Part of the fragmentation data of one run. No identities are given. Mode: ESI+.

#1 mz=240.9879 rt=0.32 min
strong (>30%): 84.9599 162.9738 180.9843
medium (5-30%): 102.9703 198.9949
weak (<5%): 120.9809 134.9789 152.9895 204.0004

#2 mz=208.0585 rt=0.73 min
strong (>30%): 84.9599 143.9971
medium (5-30%): 102.9704 120.9812 125.9864 162.0076 208.0587
weak (<5%): 149.0602 167.0133 174.9851 184.9695

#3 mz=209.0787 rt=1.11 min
strong (>30%): 84.9599 209.0792
medium (5-30%): 82.0235 85.9632 89.0599 102.9705 120.9808 125.9864 143.9970 145.0004 149.0984 161.0911 185.9900 203.9388

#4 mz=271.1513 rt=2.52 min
strong (>30%): 163.0729 195.0991
medium (5-30%): 177.0886 271.1519
weak (<5%): 119.9327 124.9822 207.1010 209.1143 239.1250

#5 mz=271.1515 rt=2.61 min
strong (>30%): 165.0887 271.1521
medium (5-30%): 195.0992
weak (<5%): 241.1414

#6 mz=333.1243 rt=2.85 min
strong (>30%): 163.0730 333.1240
medium (5-30%): 225.1101 289.0968 290.0811
weak (<5%): 149.0600 150.0633 165.0887 177.0883 195.0988 207.0996 231.1123 234.0929 239.1259 260.1076 273.1585 288.1021 301.1571 315.1136

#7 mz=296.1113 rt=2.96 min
strong (>30%): 296.1111
medium (5-30%): 101.0598

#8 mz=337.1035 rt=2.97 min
strong (>30%): 337.1034
medium (5-30%): 307.7133
weak (<5%): 94.9903 116.9469 144.0076 206.9648 207.8488 258.1351 261.1474

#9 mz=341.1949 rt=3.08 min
strong (>30%): 181.0837 211.0944 341.1938
medium (5-30%): 123.0418 138.0652 153.0529 195.0996 311.1458
weak (<5%): 80.0238 91.0065 95.0469 199.1597

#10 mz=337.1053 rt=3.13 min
strong (>30%): 337.1049
weak (<5%): 76.9861 83.9421 130.9344 163.1770 291.1562 294.3355

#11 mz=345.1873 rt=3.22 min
strong (>30%): 163.0730 177.0887 207.0993
medium (5-30%): 239.1259
weak (<5%): 253.1416 269.1357 283.1523 287.0835 300.1012

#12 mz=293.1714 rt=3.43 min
strong (>30%): 235.1307 293.1723
medium (5-30%): 229.0743 247.0858
weak (<5%): 121.1013 137.0969 145.1009 203.0953 233.1161 233.1537

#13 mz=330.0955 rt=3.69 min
strong (>30%): 312.0634 318.0610 319.0635 327.0662 330.0965
medium (5-30%): 90.9765 91.0880 91.9027 99.1039 133.1007 184.9619 190.9715 193.0494 309.0555 310.0554

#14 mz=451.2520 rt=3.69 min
strong (>30%): 177.0886 207.0991 283.1516
medium (5-30%): 253.1410 301.1622 329.1950
weak (<5%): 193.1202 223.1306 269.1362 359.2040 377.2154

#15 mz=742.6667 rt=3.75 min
strong (>30%): 318.0604 327.0656
medium (5-30%): 309.0544 454.0932
weak (<5%): 290.0819 312.0639 330.0708 369.3277 453.1896 506.8634 508.5215

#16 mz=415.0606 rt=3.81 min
strong (>30%): 374.0341 392.0446
medium (5-30%): 84.9600 304.0652 320.0603 322.0753 336.0547 338.0709 340.0863 366.0674 415.0602
weak (<5%): 102.9705 156.8835 209.8993 251.1642 295.0666 302.0493 308.0592 318.0452 330.0450 346.0378 348.0547 354.0633 364.0494 382.0613 384.0749 410.0569

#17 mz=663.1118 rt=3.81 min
strong (>30%): 374.0338 392.0446
medium (5-30%): 84.9600 304.0643 320.0587 322.0754 415.0612
weak (<5%): 75.0075 78.8713 84.9438 91.0198 92.0909 155.1921 236.2440 238.9073 249.1488 276.0628 302.0491 312.0656 318.0438 336.0561 338.0706 348.0574 354.0635 364.0510 366.0649 401.1183 492.9044

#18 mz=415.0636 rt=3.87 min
strong (>30%): 374.0339 392.0446
medium (5-30%): 84.9599 304.0650 320.0601 322.0757 336.0551 340.0863 366.0631 415.0605
weak (<5%): 159.1166 308.0592 318.0438 338.0706 346.0400 348.0565 354.0655 364.0497 382.0646 384.0754

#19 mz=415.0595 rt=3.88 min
strong (>30%): 374.0339 392.0446
medium (5-30%): 84.9600 304.0646 320.0590 322.0752 336.0549 338.0707 340.0869 348.0561 366.0647 415.0613
weak (<5%): 87.9303 102.9706 170.0300 302.0500 308.0616 318.0455 346.0394 354.0661 364.0504 384.0756 410.0539

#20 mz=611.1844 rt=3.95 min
strong (>30%): 121.0288 505.1541 551.1598
medium (5-30%): 137.0597 248.0701 290.0812 291.0858 306.0764 385.1349 391.1078 399.1119 401.1325 411.1119 413.1293 428.1093 429.1263 477.1617 507.1707 521.1486 533.1498 535.1690 549.1486 561.1469 579.1558
weak (<5%): 94.1137

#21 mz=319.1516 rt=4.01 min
strong (>30%): 319.1519
weak (<5%): 93.0698 109.1013 113.0595 125.0964 130.0780 133.0756 133.1013 145.1011 173.1317 203.1046 261.1469

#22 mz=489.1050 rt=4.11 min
strong (>30%): 389.1294 417.1237
medium (5-30%): 295.0875 299.0822 361.1342 371.1183 372.1272 373.1388 399.1137 401.1293 416.1157 445.1181 489.1009
weak (<5%): 91.9043 144.0448 176.0703 271.0872 272.0706 273.0790 286.0852 314.0826 343.1248 346.1202 359.1190 387.1143 388.1239 415.1101 429.1238

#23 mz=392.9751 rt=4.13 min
strong (>30%): 392.9758
medium (5-30%): 105.0702 213.0911 214.0939 245.1173 246.1205 279.0872 348.0858
weak (<5%): 78.9305 148.0393 210.9377

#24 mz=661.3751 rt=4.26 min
strong (>30%): 177.0884 207.0992 283.1517
medium (5-30%): 269.1350 301.1621
weak (<5%): 157.0909 163.0725 172.9122 225.1087 239.1262 315.1794 547.1625

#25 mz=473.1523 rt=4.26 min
strong (>30%): 385.1339 413.1288 441.1238
medium (5-30%): 160.0758 389.1292 396.1256 401.1291 412.1205 473.1549
weak (<5%): 145.0523 314.0820 372.1266 373.1343 383.1188 384.1263 386.1409 395.1166 397.1339 399.1127 400.1218 411.1125 414.1362 417.1237 427.1082 429.1225 430.1300 440.1158 445.1099

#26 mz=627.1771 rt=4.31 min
strong (>30%): 314.0811 389.1290 417.1239
medium (5-30%): 120.0443 121.0282 137.0598 274.0872 295.0851 332.0935 361.1359 371.1185 377.1285 390.1151 391.1215 401.1319 405.1219 416.1158 523.1655
weak (<5%): 107.0492 257.0832 266.0815 387.1125 399.1131 417.1806 439.3525 462.2961 533.1537 551.1597

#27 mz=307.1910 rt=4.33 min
strong (>30%): 97.1013 125.0960 187.1480 189.1121 215.1433 289.1800 307.1882
medium (5-30%): 79.0545 81.0701 83.0858 91.0544 95.0855 105.0699 107.0493 107.0855 109.1010 117.0700 119.0856 131.0858 135.0805 137.0962 143.1067 145.1013 153.0912 159.0810 173.1326 233.1535 271.1694

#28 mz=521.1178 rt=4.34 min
strong (>30%): 414.1365 442.1314 493.1217 521.1184
medium (5-30%): 385.1336 397.1333 398.1411 413.1285 441.1237 458.1451
weak (<5%): 121.0293 274.0865 296.0961 320.0945 332.0904 381.1386 386.1426 389.1309 396.1306 399.1160 417.1252 425.1309 430.1512 443.1028 444.1123 445.1221 457.1436 489.1061

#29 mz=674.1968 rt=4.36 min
strong (>30%): 137.0598 414.1360 442.1314 521.1169
medium (5-30%): 214.9708 413.1289 441.1197 493.1218 546.1580 549.1823
weak (<5%): 109.0648 121.0284 198.9387 215.9737 216.9687 397.1324 398.1423 429.1229 430.1289 444.1433 457.1186 490.1668 496.0354 517.1537 518.1587 545.1521 614.0705 642.0691

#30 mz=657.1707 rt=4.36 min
strong (>30%): 137.0598 414.1369 442.1311 521.1170
medium (5-30%): 413.1288 441.1245 493.1216 546.1569
weak (<5%): 80.9912 121.0283 148.8638 397.1354 398.1411 496.8798 518.1572 625.0583 630.9360

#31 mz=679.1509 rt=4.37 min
strong (>30%): 567.1307 599.1583
medium (5-30%): 109.8708 273.7387 392.0463 490.1662 506.1682 539.1442 543.0869 543.5698 545.1500 549.1817 568.1442 569.1487 615.1541
weak (<5%): 81.8957 94.0010 94.0470 214.8027 643.7986

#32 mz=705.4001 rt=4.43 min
strong (>30%): 177.0885 207.0992 364.2099
medium (5-30%): 283.1516 290.0811 437.1956
weak (<5%): 88.1085 91.9018 91.9068 99.0442 109.0649 109.1014 119.0858 152.0687 180.0631 207.1367 221.1540 248.1282 253.1407 269.1354 291.0848 301.1612 377.2132 407.2600 465.3000 608.1343 648.0929

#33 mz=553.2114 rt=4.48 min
strong (>30%): 107.0492 170.0602 276.1021
medium (5-30%): 184.0758 248.1073 278.1180
weak (<5%): 130.0651 131.0496 147.0444 158.0605 182.0601 210.0549 222.0561 230.0965 234.0921 236.1072 264.1022 316.0978 447.1700 553.2097

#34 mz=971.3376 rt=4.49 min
strong (>30%): 437.1933 557.1331
medium (5-30%): 254.0424 304.0969 312.0637 326.0794 438.0975 497.1114 498.1187 525.1092
weak (<5%): 119.8336 135.0435 418.0666 466.0926 471.4409 573.8253

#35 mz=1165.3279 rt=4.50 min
strong (>30%): 312.0635 479.1008 557.1322 631.1843
medium (5-30%): 254.0429 304.0963 326.0790 438.0969 494.1232 497.1113 498.1160 525.1069
weak (<5%): 131.8504 327.0870 340.3672 370.3738 450.8776 466.0924 495.1308 509.6537 569.1496 589.4725 599.1602

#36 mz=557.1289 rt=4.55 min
strong (>30%): 254.0423 304.0971 312.0632 326.0791 438.0978 497.1106 498.1187 525.1063 527.1211
medium (5-30%): 327.0878 355.0828 420.0714 439.1042 466.0919 526.1115 542.1445
weak (<5%): 225.0413 282.3327 289.0762 322.3230 469.1194

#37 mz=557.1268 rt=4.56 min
strong (>30%): 254.0427 304.0969 312.0633 326.0789 438.0988 497.1107 498.1178 525.1067 527.1221
medium (5-30%): 91.9028 118.1424 120.9595 171.0637 289.0755 307.8293 420.0723 466.0947 542.1432

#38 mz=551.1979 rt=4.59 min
strong (>30%): 107.0492 170.0601 274.0864 276.1022
medium (5-30%): 246.0902 248.1070 432.0921
weak (<5%): 91.9017 91.9070 115.1150 125.1228 131.0492 230.0972 234.9645 235.9784 274.1157 381.8687 428.9361 431.0847 454.3926 463.1465

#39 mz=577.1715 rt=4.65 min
strong (>30%): 534.1581 549.1828 577.1731
medium (5-30%): 151.0390 490.1672 517.1525 518.1633 545.1518 546.1573
weak (<5%): 168.9958 194.0079 349.9846 489.1623

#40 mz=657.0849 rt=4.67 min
strong (>30%): 614.0673 629.0903 657.0853
medium (5-30%): 570.0756 597.0669 598.0698 613.0594 625.0568 626.0674
weak (<5%): 90.0575 116.9600 124.1105 137.0601 511.5412 569.0682 586.0732 601.0974

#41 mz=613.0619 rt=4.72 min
strong (>30%): 493.0174 494.0252 553.0414 581.0335
medium (5-30%): 147.0806 148.9085 198.9388 202.0501 394.3191 434.0918 464.0059 465.0230 466.0329 521.0117 522.0217 525.0453 596.2881

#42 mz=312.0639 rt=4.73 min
strong (>30%): 312.0633
medium (5-30%): 81.0702 91.9058 95.0859 102.0042 248.2104
weak (<5%): 109.1014 201.8589

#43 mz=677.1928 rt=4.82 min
strong (>30%): 219.0631 453.1213 631.1849
medium (5-30%): 497.1974 645.1995
weak (<5%): 76.9555 107.9836 204.8545 250.1477 321.6590 446.2531 448.7144 471.1294 542.5677

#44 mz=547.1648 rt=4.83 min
strong (>30%): 491.1756 519.1703
medium (5-30%): 397.1328 398.1422 547.1647
weak (<5%): 91.9024 121.0283 285.0248 352.3383 383.1237 385.1343 396.1249 412.1203 425.1255 473.1666 489.1566 490.1654

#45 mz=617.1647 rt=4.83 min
strong (>30%): 617.1680
medium (5-30%): 248.9370 296.0691 297.0720 312.0641 313.0670 314.0706 585.1405
weak (<5%): 221.1579 272.1136

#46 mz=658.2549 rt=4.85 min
strong (>30%): 534.1575 549.1812 577.1762 609.2026
medium (5-30%): 137.0598 490.1679 517.1554 518.1617 545.1515 546.1570
weak (<5%): 297.0722 313.0646 487.1296 489.1595 506.1624 521.1827 549.2679 564.6235

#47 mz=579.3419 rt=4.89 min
strong (>30%): 494.2885 579.3402
medium (5-30%): 89.9708 133.0648 137.0600 188.9078 217.9972 337.2142 526.8781
weak (<5%): 83.0935

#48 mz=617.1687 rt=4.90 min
strong (>30%): 617.1681
medium (5-30%): 312.0639 313.0672 585.1427
weak (<5%): 140.0102 336.7119 429.5271 530.5132

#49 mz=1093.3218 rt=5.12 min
strong (>30%): 519.1703 547.1645
medium (5-30%): 398.1417 491.1756 546.1574
weak (<5%): 397.1331 425.1288 489.1606 490.1649 501.1602 502.1624 517.1546 518.1599 545.1528 548.1671

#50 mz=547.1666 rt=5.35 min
strong (>30%): 491.1760 519.1707 547.1650
medium (5-30%): 391.1070 397.1346 398.1425 409.1185 490.1690
weak (<5%): 91.9045 107.0498 121.0287 141.0335 233.0870 348.2535 352.9604 363.1142 373.0963 396.1255 399.1302 412.1230 413.1287 425.1294 474.1666 502.1726 518.1585

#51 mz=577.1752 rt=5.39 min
strong (>30%): 534.1580 549.1808 577.1766
medium (5-30%): 489.1616 490.1682 506.1632 517.1520 518.1635 533.1499 545.1462 546.1581
weak (<5%): 99.0451 103.8499 171.9520 413.1299 461.1624 472.1532 521.1875 549.1096

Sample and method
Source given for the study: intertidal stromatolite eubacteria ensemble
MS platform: Q Exactive
Preparation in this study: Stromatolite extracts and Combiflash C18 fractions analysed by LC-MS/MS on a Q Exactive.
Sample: setting: intertidal pool
Title: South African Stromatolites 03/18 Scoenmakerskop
